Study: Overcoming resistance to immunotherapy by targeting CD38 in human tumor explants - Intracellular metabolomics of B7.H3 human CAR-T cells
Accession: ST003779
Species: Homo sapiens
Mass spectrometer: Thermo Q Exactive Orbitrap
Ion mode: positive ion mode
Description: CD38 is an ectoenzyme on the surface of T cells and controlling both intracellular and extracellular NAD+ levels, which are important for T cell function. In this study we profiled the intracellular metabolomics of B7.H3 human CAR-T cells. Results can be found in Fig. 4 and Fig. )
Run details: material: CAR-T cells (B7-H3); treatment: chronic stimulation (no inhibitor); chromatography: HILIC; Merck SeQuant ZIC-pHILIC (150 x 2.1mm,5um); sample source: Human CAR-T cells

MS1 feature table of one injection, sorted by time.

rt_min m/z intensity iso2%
4.31 217.120 2.2e6 -
4.31 138.066 1.9e6 -
4.31 123.067 1.9e6 -
4.31 150.103 1.8e6 -
4.31 202.109 1.8e6 -
4.31 181.108 1.7e6 -
4.31 164.093 1.7e6 -
4.31 139.098 1.7e6 -
4.31 169.109 1.6e6 -
4.31 115.087 1.6e6 -
4.31 167.093 1.6e6 -
4.31 165.077 1.6e6 -
4.31 138.103 1.5e6 -
4.31 156.077 1.5e6 -
4.31 177.114 1.5e6 -
4.31 178.109 1.5e6 -
4.31 117.066 1.4e6 -
4.31 208.120 1.4e6 -
4.31 145.097 1.4e6 -
4.31 128.082 1.4e6 -
4.31 176.093 1.3e6 -
4.31 191.093 1.3e6 -
4.31 192.087 1.3e6 -
4.31 141.077 1.3e6 -
4.31 218.104 1.3e6 -
4.31 144.113 1.2e6 -
4.31 194.104 1.2e6 -
4.31 161.082 1.2e6 -
4.31 232.120 1.2e6 -
4.31 189.114 1.1e6 -
4.31 197.104 1.1e6 -
4.31 234.135 1.1e6 -
4.31 216.125 1.1e6 -
4.31 259.130 9.9e5 -
4.31 203.053 9.8e5 -
4.31 236.114 9.7e5 -
4.31 209.103 9.7e5 -
4.31 124.051 9.6e5 -
4.31 247.130 9.6e5 -
4.31 233.115 9.4e5 -
4.31 131.082 9.2e5 -
4.31 211.119 9.0e5 -
4.31 183.124 8.8e5 -
4.31 195.088 8.5e5 -
4.31 222.135 8.1e5 -
4.31 277.140 8.1e5 -
4.31 286.140 7.7e5 -
4.31 108.056 6.8e5 -
4.31 238.130 6.7e5 -
4.31 196.119 6.6e5 -
4.31 219.099 6.5e5 -
4.31 162.103 6.5e5 -
4.31 331.131 6.5e5 -
4.31 183.088 6.3e5 -
4.31 144.079 6.3e5 -
4.31 187.098 6.3e5 -
4.31 243.135 6.2e5 -
4.31 256.130 6.2e5 -
4.31 235.130 6.1e5 -
4.31 221.115 6.1e5 -
4.31 230.104 6.0e5 -
4.31 248.114 6.0e5 -
4.31 224.115 5.7e5 -
4.31 263.125 5.7e5 -
4.31 249.146 5.6e5 -
4.31 221.104 5.6e5 -
4.31 241.120 5.6e5 -
4.31 228.125 5.5e5 -
4.31 250.130 5.5e5 -
4.31 217.109 5.5e5 -
4.31 135.067 5.5e5 -
4.31 158.093 5.4e5 -
4.31 212.115 5.4e5 -
4.31 298.141 5.3e5 -
4.31 261.146 5.2e5 -
4.31 235.119 5.1e5 -
4.31 255.135 5.0e5 -
4.31 271.130 4.9e5 -
4.31 270.146 4.8e5 -
4.31 249.109 4.8e5 -
4.31 282.146 4.7e5 -
4.31 274.141 4.6e5 -
4.31 113.082 4.5e5 -
4.31 146.045 4.4e5 -
4.31 285.146 4.3e5 -
4.31 300.157 4.3e5 -
4.31 275.125 4.2e5 -
4.31 201.114 4.2e5 -
4.31 226.130 4.0e5 -
4.31 156.114 4.0e5 -
4.31 166.109 4.0e5 -
4.31 205.120 3.9e5 -
4.31 264.146 3.9e5 -
4.31 133.076 3.9e5 -
4.31 160.087 3.8e5 -
4.31 158.129 3.6e5 -
4.31 260.126 3.6e5 -
4.31 190.071 3.5e5 -
4.31 258.135 3.5e5 -
4.31 311.136 3.5e5 -
4.31 123.092 3.5e5 -
4.31 192.113 3.5e5 -
4.31 227.114 3.5e5 -
4.31 181.072 3.4e5 -
4.31 210.099 3.3e5 -
4.31 257.066 3.1e5 -
4.31 239.114 3.0e5 -
4.31 153.102 3.0e5 -
4.31 287.161 2.9e5 -
4.31 171.088 2.6e5 -
4.31 143.093 2.6e5 -
4.33 125.082 2.3e6 -
4.33 165.114 1.2e6 -
4.33 153.077 9.1e5 -
4.33 192.125 7.8e5 -
4.33 231.135 7.3e5 -
4.33 214.109 5.8e5 -
4.33 271.113 5.4e5 -
4.33 173.083 5.2e5 -
4.33 316.151 3.5e5 -
4.33 276.146 3.4e5 -
4.33 253.130 2.7e5 -
4.35 126.103 2.3e6 -
4.35 255.145 1.5e6 -
4.35 180.098 1.4e6 -
4.35 143.075 6.7e5 -
4.35 177.077 5.7e5 -
4.35 191.129 4.2e5 -
4.35 167.129 3.9e5 -
4.35 180.105 3.5e5 -
4.35 313.103 3.1e5 -
4.35 225.098 2.9e5 -
4.35 120.056 2.7e5 -
4.36 119.082 2.2e6 -
4.36 168.066 1.9e6 -
4.36 87.092 1.2e6 -
4.36 128.118 1.1e6 -
4.36 153.114 1.1e6 -
4.36 127.039 5.6e5 -
4.36 99.092 5.3e5 -
4.36 168.150 3.1e5 -
4.36 218.212 2.8e5 -
4.36 198.186 2.7e5 -
4.38 141.103 4.4e5 -
4.38 164.056 2.7e5 -
4.40 107.061 1.9e6 -
4.40 143.089 5.2e5 -
4.40 210.044 5.0e5 -
4.40 237.087 3.5e5 -
4.42 187.089 4.6e5 -
4.42 336.110 4.5e5 -
4.42 113.043 4.0e5 -
4.44 353.117 2.2e6 -
4.44 187.072 1.4e6 -
4.44 144.079 1.1e6 -
4.44 124.063 8.2e5 -
4.44 279.098 3.2e5 -
4.46 327.130 1.7e6 -
4.48 297.108 2.4e6 -
4.48 340.114 1.4e6 -
4.48 126.075 7.6e5 -
4.48 192.077 7.3e5 -
4.48 341.098 4.2e5 -
4.50 200.103 9.7e5 -
4.50 199.072 8.6e5 -
4.50 282.109 8.5e5 -
4.50 112.112 5.5e5 -
4.52 148.087 1.9e6 -
4.52 115.087 1.6e6 -
4.52 164.082 1.4e6 -
4.52 261.108 1.4e6 -
4.52 217.120 1.2e6 -
4.52 164.118 1.1e6 -
4.52 182.129 9.4e5 -
4.52 233.115 5.2e5 -
4.52 252.098 4.4e5 -
4.52 184.072 3.8e5 -
4.54 141.066 2.5e6 -
4.54 85.028 4.5e5 -
4.54 309.127 3.9e5 -
4.54 281.113 3.3e5 -
4.58 173.092 2.1e6 -
4.58 334.114 2.0e6 -
4.58 468.136 5.2e5 -
4.58 198.124 4.2e5 -
4.60 269.098 4.6e5 -
4.60 226.180 3.0e5 -
4.60 218.212 2.6e5 -
4.60 333.019 2.6e5 -
4.62 406.137 3.7e5 -
4.62 393.123 3.6e5 -
4.62 113.023 2.7e5 -
4.62 135.056 2.7e5 -
4.63 165.077 1.2e6 -
4.63 194.104 1.1e6 -
4.63 118.082 8.3e5 -
4.63 192.088 8.2e5 -
4.63 183.088 6.1e5 -
4.63 289.042 5.6e5 -
4.63 263.124 4.4e5 -
